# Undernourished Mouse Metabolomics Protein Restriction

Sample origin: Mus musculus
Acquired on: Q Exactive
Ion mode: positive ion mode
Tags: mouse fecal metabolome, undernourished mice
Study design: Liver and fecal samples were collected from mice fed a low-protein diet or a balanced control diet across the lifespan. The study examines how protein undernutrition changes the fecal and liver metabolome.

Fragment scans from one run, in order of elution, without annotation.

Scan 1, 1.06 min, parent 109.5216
69.0446;215
72.9370;589
74.9974;211
77.0010;250
77.9987;5166
82.0651;211
86.0062;736
87.0039;10000

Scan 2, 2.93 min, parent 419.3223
57.0711;4983
71.0867;10000
85.1025;5503
86.0977;399
104.8471;254
121.0302;332
127.1502;476
149.0258;6904
307.7240;339

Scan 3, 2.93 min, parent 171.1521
55.0555;2583
69.0709;476
71.9307;479
72.0456;10000
83.0868;3037
86.0977;527
89.0723;8228
89.9413;1667
97.1030;707
107.0874;409
130.9685;1705
135.0450;372
148.9789;1774
157.1292;384
171.1518;7676

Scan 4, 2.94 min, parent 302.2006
62.0611;497
62.0642;387
72.0819;845
81.0711;2012
84.0819;1458
86.0976;1159
92.9304;305
95.0869;760
102.0928;10000
102.9174;453
123.1186;1108
175.0734;408
185.1676;532
239.0508;399
302.2008;3623

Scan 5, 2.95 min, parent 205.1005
55.9355;220
115.0562;220
117.0715;328
118.0669;4778
130.0671;201
132.0828;1065
142.0675;371
143.0752;489
144.0830;1931
146.0623;9697
149.0256;561
159.0942;912
163.9430;322
170.0626;744
188.0734;10000

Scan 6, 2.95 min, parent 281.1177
50.0367;260
69.0711;299
70.0298;722
79.0557;341
88.0407;2554
91.0556;1493
95.0869;358
103.0560;690
107.0506;450
111.1448;319
120.0827;10000
136.0639;458
136.0781;553
150.0283;419
162.0439;646
166.0887;2732
175.0896;1130
200.0736;997
221.0952;432
235.1109;1339
246.0806;660
263.1068;433

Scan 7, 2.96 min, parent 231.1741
55.0553;1113
69.0709;673
72.0818;10000
86.0976;6753
132.1038;577
185.1675;378
231.1736;773

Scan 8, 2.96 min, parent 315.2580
55.0553;1273
67.0553;1030
69.0709;3176
79.0554;1853
81.0712;2908
83.0504;615
91.9285;664
93.0715;2917
95.0869;1213
97.0662;1461
97.1026;869
107.0867;757
121.1030;5513
122.9798;553
131.0878;1057
139.1138;5864
149.0984;756
157.1248;856
167.1096;639
185.1198;895
203.1306;10000
259.1937;3225

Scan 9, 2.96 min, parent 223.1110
103.0558;298
120.0825;10000
131.0510;215
149.0255;541
166.0886;3040
177.1047;1292

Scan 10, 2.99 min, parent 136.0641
91.0556;4346
108.0470;165
118.0668;1289
119.0371;629
119.0507;265
123.8913;148
136.0638;10000

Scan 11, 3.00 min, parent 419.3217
57.0709;5713
70.0662;331
71.0865;10000
72.0817;454
85.1025;5605
86.0977;587
121.0297;383
143.0683;317
149.0254;7515
219.1894;300
321.9137;353

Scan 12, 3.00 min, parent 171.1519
55.0553;2197
57.0562;333
71.9302;384
72.0455;10000
83.0867;2676
89.0723;8726
89.9412;2101
96.0074;403
112.9575;460
128.0363;411
130.9686;1505
148.9793;1327
171.1517;6968

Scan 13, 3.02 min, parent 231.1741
55.0553;1158
69.0709;255
72.0818;10000
86.0977;3328
132.1039;463
185.1676;307
231.1735;511

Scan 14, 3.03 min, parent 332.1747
55.0553;635
69.0712;1781
72.0819;3762
79.0555;1061
80.0463;668
81.0712;1770
86.0977;10000
93.0713;1155
95.0870;1097
97.1022;830
121.1032;2340
132.1050;817
139.1138;3040
149.0991;670
185.1678;2241
203.1310;5508
259.1944;4268

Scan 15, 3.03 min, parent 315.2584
55.0554;647
57.0711;923
67.0553;963
69.0710;3298
79.0554;1514
81.0712;2720
83.0071;565
86.0976;1207
93.0714;3630
95.0870;1793
97.0664;1710
97.1027;1432
102.8565;554
107.0875;714
110.0617;643
121.1032;5601
139.1142;5674
149.0986;1115
185.1205;1814
203.1310;10000
239.2809;644
259.1942;3223

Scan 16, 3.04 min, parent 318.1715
51.0625;523
70.0299;586
72.0772;503
72.0816;973
84.0456;3198
86.0975;10000
88.0404;848
96.0457;1853
99.0564;834
102.0564;2886
114.0565;853
124.0409;2430
132.1038;3032
141.0676;6064
159.0784;6343
173.1309;1362
187.0738;5117
201.1264;1940
254.1532;610
274.2403;690
284.3385;588

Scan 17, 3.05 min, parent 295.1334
69.0709;967
70.0664;293
84.0455;3757
84.0763;321
84.0819;296
86.0975;10000
102.0566;681
120.0824;7114
166.0885;2563
170.0777;366
182.0826;603
231.1157;1869
244.0666;404
277.1212;1483

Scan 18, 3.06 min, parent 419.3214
57.0709;6504
70.0662;606
71.0865;10000
72.0819;480
85.1023;5938
86.0977;748
121.0303;468
121.9528;349
149.0255;7944

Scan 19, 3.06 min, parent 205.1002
55.9354;287
74.0246;233
115.0559;290
117.0713;314
118.0668;4417
121.0305;225
128.9526;321
130.0669;238
132.0828;787
142.0672;506
143.0753;213
144.0828;1495
146.0622;9814
149.0255;1271
159.0936;811
163.9426;239
170.0623;555
188.0733;10000

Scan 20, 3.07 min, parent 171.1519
55.0553;3035
72.0455;9595
79.0552;651
83.0867;2776
89.0722;10000
89.9413;1559
97.0661;467
107.0873;706
107.9517;623
130.9685;1613
148.9793;1611
171.1515;9629

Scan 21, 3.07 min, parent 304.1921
60.0454;1582
69.0345;433
69.0710;448
72.0818;4670
85.0409;617
86.0976;3376
87.0565;1444
88.0407;632
107.0506;10000
111.1178;647
113.0611;2125
114.0929;2070
118.0881;469
132.1040;767
145.0625;503
159.1151;9609
187.1106;2534
189.1263;499
233.8967;480

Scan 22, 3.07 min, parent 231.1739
55.0554;1133
72.0819;10000
86.0977;3145
132.1039;576
185.1676;332
231.1737;559

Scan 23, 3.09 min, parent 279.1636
57.0709;609
81.0710;2335
85.0297;1421
92.0508;228
97.0297;363
99.0819;1688
121.0304;488
124.0888;275
145.0517;487
149.0256;10000
201.0484;804
204.0468;328
205.0887;237
219.0605;941

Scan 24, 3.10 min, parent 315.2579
55.0555;1432
57.0710;1279
67.0554;1620
69.0710;4519
79.0554;1956
81.0713;3762
83.0504;850
86.0979;991
93.0714;3713
95.0872;1267
97.0665;1277
97.1027;2343
121.1031;7324
131.0875;897
139.1140;5479
149.0988;986
185.1201;1398
203.1311;10000
208.7882;787
259.1952;2289
269.1044;1260
273.1436;779

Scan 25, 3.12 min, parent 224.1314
58.0661;1588
60.0818;915
77.0396;765
79.0553;2908
91.0555;2170
93.0711;7305
95.0503;765
100.9679;267
103.0563;257
114.9493;212
119.0509;755
121.0665;1786
137.9660;312
155.9770;577
165.0569;3560
224.1311;10000

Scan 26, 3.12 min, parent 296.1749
57.0343;863
61.0294;763
69.0344;1027
73.0295;552
79.0553;645
81.0344;888
81.0710;10000
84.0454;1422
85.0295;8896
86.0976;671
97.0300;2457
99.0818;9458
109.0302;905
120.0824;1443
121.0855;2036
127.0406;2043
145.0513;3350
163.0625;880
166.0885;748
232.1201;770
278.1242;668
279.1477;903

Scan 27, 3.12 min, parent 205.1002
55.9355;430
91.0560;355
115.0563;218
117.0719;272
118.0670;5420
120.0829;323
128.9532;418
130.0673;333
132.0829;944
142.0675;398
143.0756;437
144.0830;2163
146.0624;9702
149.0256;1263
159.0943;947
163.9425;426
170.0629;527
188.0736;10000

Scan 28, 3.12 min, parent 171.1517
55.0554;2324
69.0709;449
72.0456;10000
74.0248;304
79.0553;456
81.0713;349
83.0868;2800
86.0974;465
89.0723;8364
89.9412;1184
93.0709;330
97.1032;345
130.9684;1488
148.9792;1411
161.0313;365
171.1518;7007

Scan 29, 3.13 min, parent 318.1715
56.0505;1049
59.0284;405
72.0818;1853
74.0611;1017
78.9652;433
84.0457;1730
86.0978;10000
88.0406;668
96.0458;633
101.0725;933
124.0413;600
132.1041;4863
141.0679;2251
159.0792;4199
173.1314;4480
187.0739;2947
201.1262;2098

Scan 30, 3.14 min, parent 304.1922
55.0553;536
56.0736;254
60.0456;1510
65.9518;267
69.0351;261
69.0710;618
72.0819;5986
74.0613;666
86.0976;1593
87.0566;1858
107.0509;2563
113.0613;1884
114.0930;2157
132.1040;498
145.0997;473
159.1153;10000
173.0950;315
187.1106;2988
225.7592;337

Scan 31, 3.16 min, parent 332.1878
69.0709;2159
72.0818;9106
81.0710;1968
84.0456;2512
86.0976;10000
93.0713;1438
95.0868;1015
97.1023;980
102.0564;2349
121.1028;2834
127.0887;1202
132.1040;3855
139.1134;3098
142.0883;1750
155.0838;2140
173.0947;1498
185.1685;1301
187.1105;8296
201.0907;1182
203.1302;3877
215.1057;2686
259.1939;2803

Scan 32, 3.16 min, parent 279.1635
57.0710;575
61.0296;276
69.0345;291
81.0710;2407
85.0296;1943
97.0299;335
99.0818;1573
108.0457;258
121.0303;364
124.0890;243
127.0406;322
145.0516;539
149.0256;10000
201.0493;803
219.0596;800

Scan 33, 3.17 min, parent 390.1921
56.0504;753
62.0579;430
63.8882;384
72.0782;440
72.0817;2866
84.0456;10000
86.0977;8086
102.0566;2676
104.8582;503
107.0589;470
129.0674;883
132.1038;5254
167.0842;1024
195.0798;712
213.0893;543
236.0590;487
241.0859;901
259.0968;508
276.7271;573

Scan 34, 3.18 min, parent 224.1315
53.0396;166
57.9719;185
58.0662;1747
60.0818;847
77.0395;795
79.0553;2585
91.0556;2418
93.0712;6860
95.0503;489
119.0509;777
121.0665;1721
137.9663;310
155.9770;597
156.9848;245
165.0569;3027
224.1313;10000

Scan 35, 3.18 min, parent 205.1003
55.9353;304
57.0710;284
74.0245;208
105.9364;268
115.0562;432
118.0669;4580
120.0827;219
128.9522;220
130.0670;307
132.0827;1075
142.0672;454
143.0753;441
144.0829;2094
146.0622;9561
149.0257;1401
159.0940;939
163.9421;210
170.0626;491
188.0734;10000

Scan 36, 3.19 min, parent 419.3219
54.9127;231
57.0710;5439
70.0662;803
71.0867;10000
72.0819;404
85.1025;4819
86.0976;536
89.9825;303
120.0825;342
127.1502;425
149.0256;7207
151.0029;298
345.3315;304
351.2453;359

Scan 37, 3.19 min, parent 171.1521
55.0553;2271
71.9304;493
72.0455;10000
72.0818;667
83.0868;2595
89.0723;8257
89.9413;1511
107.9526;417
130.9686;1785
148.9794;1844
153.9706;382
171.1518;8096

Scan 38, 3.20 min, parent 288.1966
55.0553;489
67.0466;306
69.9392;280
72.0819;10000
97.1361;278
109.9315;250
118.0559;342
118.0878;440
143.1203;8384
171.1153;2957
177.8182;289

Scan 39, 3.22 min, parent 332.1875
55.0553;1033
69.0712;953
72.0819;9468
81.0711;1206
84.0459;3293
86.0977;10000
93.0713;1272
102.0562;3220
110.0615;978
121.1030;3237
127.0885;2042
132.1039;2683
139.1139;2068
142.0880;3040
155.0836;1913
169.0994;929
173.0943;2642
187.1104;9619
201.0896;2145
203.1294;2576
215.1055;2964
259.1939;2666

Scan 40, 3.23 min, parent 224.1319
58.0662;1536
60.0819;945
65.9025;184
77.0397;884
79.0554;2341
91.0557;2465
93.0713;6816
95.0505;284
113.9653;388
114.9508;260
119.0510;705
121.0669;1995
137.9665;457
141.9607;367
155.9770;511
165.0573;3665
200.9751;273
216.0351;231
224.1316;10000

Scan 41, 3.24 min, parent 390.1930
55.0553;638
72.0820;4377
73.0852;552
84.0457;9805
86.0977;10000
102.0566;2390
104.8508;454
129.0682;895
132.1039;7124
139.9460;468
167.0838;1054
189.1268;985
195.0800;987
197.1317;629
213.0902;850
227.7573;508
241.0855;2152
273.7651;469

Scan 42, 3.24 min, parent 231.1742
55.0553;1041
69.0711;494
72.0819;9614
86.0977;10000
118.0878;323
132.1041;367
185.1678;313
231.1737;693

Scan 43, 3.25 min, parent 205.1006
55.9354;276
57.0709;242
91.0557;225
115.0560;320
117.0720;284
118.0670;4246
120.0827;345
121.0304;240
128.9525;307
130.0673;220
132.0831;881
142.0676;452
143.0751;397
144.0829;1733
146.0623;10000
149.0255;1373
159.0939;880
160.0780;212
163.9428;266
170.0629;529
181.9531;298
188.0735;9658

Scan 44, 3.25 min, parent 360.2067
58.0662;419
62.0612;544
81.0713;2272
84.0821;1969
86.0977;967
101.0428;337
102.0930;10000
123.1187;1877
128.1096;483
360.2065;2581

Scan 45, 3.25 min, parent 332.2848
55.0553;1709
69.0710;2180
72.0819;7383
81.0712;1656
84.0457;3018
86.0977;10000
93.0713;1215
97.1026;1622
102.0567;5083
118.0887;917
121.1035;3169
127.0888;1909
132.1039;2917
139.1139;3318
155.0840;2377
173.0947;3298
185.1199;938
187.1112;6719
201.0900;3420
203.1310;4902
215.1063;1768
259.1956;3472

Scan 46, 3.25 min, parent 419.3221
57.0710;5361
70.0665;273
71.0867;10000
72.0821;473
82.9701;290
85.1025;5581
86.0977;627
94.9462;296
127.1498;442
149.0257;6343
261.1955;296
269.2309;343

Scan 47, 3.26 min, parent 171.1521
55.0555;2031
63.9025;321
71.9305;523
72.0455;10000
72.0820;569
78.9998;307
83.0501;455
83.0868;2983
89.0723;9180
89.9414;1179
111.0461;447
111.0823;607
130.9683;1170
148.9792;1153
171.1520;7520

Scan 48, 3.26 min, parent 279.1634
57.0710;711
81.0710;957
85.0298;512
93.0353;212
99.0816;375
121.0304;277
124.0896;363
149.0257;10000
173.0544;294
201.0489;930
204.0475;392
219.0609;1058

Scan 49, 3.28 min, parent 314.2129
70.0663;1342
72.0818;3560
81.0710;1100
95.0618;1614
110.0730;10000
116.0724;2070
268.1003;3516
268.2051;1354
314.2125;7881

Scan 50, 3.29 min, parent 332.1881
55.0552;968
69.0711;1412
72.0820;10000
84.0457;2263
84.0818;770
86.0978;6016
102.0565;2358
118.0874;816
121.1033;3457
127.0885;1259
132.1043;1520
139.1139;2123
155.0842;1194
169.0998;1162
173.0952;1915
185.1189;789
187.1109;4116
201.0896;1696
203.1314;4756
215.1061;2399
233.1172;1116
259.1940;3911

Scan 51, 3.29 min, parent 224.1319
52.9226;144
53.0397;170
58.0662;1298
60.0821;918
77.0396;419
79.0554;2401
91.0556;1833
93.0713;6699
95.0508;391
96.9394;247
103.0558;227
119.0510;799
121.0668;1687
137.9664;303
155.9775;605
165.0570;3445
209.9105;198
224.1315;10000

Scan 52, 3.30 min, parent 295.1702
69.0710;265
84.0456;619
86.0977;2363
91.0556;1743
94.0415;456
119.0512;1370
120.0826;1008
121.0668;275
121.8356;276
132.1041;252
136.0779;8657
137.9975;222
150.0799;10000
150.9763;219
166.0895;309
168.9285;279
180.9420;210
240.9014;254
244.8414;238
249.1627;350
277.1212;308
295.1714;471

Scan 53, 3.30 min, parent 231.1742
55.0554;1028
72.0819;10000
86.0977;2008
132.1040;358
231.1738;376

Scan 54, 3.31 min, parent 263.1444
69.0709;404
70.0663;10000
86.0977;6504
150.0603;789
173.1379;327
263.1433;2161

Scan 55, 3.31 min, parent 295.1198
84.0457;519
86.0977;1860
91.0556;2062
94.0411;220
119.0511;1323
120.0825;1581
132.1041;249
136.0779;7441
150.0798;10000
166.0890;435
182.0849;284
231.1152;261
249.1631;227
263.7560;218
295.1201;392

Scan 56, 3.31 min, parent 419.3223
57.0710;4851
70.0661;311
71.0867;10000
72.0821;293
74.0612;505
85.1024;4902
86.0979;603
127.1499;409
149.0257;7144
364.2442;356

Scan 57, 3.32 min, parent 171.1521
55.0553;2346
72.0455;10000
72.0818;535
83.0869;2598
89.0723;8677
89.9412;1395
103.0705;362
111.0825;535
130.9683;1605
148.9795;1318
171.1520;7476

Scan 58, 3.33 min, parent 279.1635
57.0710;695
67.0553;219
81.0711;526
85.0298;268
99.0825;216
121.0299;238
124.0887;381
149.0257;10000
156.0137;263
173.0542;238
201.0500;963
204.0456;230
219.0601;1075

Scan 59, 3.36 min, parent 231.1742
55.0553;1018
72.0819;10000
86.0977;1587
132.1041;409
231.1737;493

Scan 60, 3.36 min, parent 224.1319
53.0397;205
58.0663;1509
60.0818;883
65.0552;179
68.9944;204
77.0398;751
79.0554;2122
83.9310;192
91.0556;2014
93.0714;7222
95.0506;571
113.9650;286
119.0512;723
121.0667;1614
131.1281;185
137.9664;310
141.9606;286
155.9769;486
165.0569;2983
200.9759;266
211.9505;189
224.1314;10000

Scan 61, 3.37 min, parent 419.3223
57.0710;5171
70.0664;407
71.0867;10000
72.0818;315
72.1017;276
74.0616;379
85.1025;5835
86.0975;787
127.1499;551
132.1305;314
149.0257;7715
150.0271;310

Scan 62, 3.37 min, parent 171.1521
55.0554;2729
69.0708;385
72.0455;10000
72.0819;348
79.0556;656
83.0867;2267
89.0723;7666
89.9412;847
112.9574;333
130.9683;1342
148.9792;1122
171.1519;7026

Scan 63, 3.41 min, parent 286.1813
70.0663;10000
72.0821;361
86.0976;992
116.0723;1075
127.0885;3179
143.1209;422
155.0839;1958
164.0069;373
229.1568;385
286.1779;656
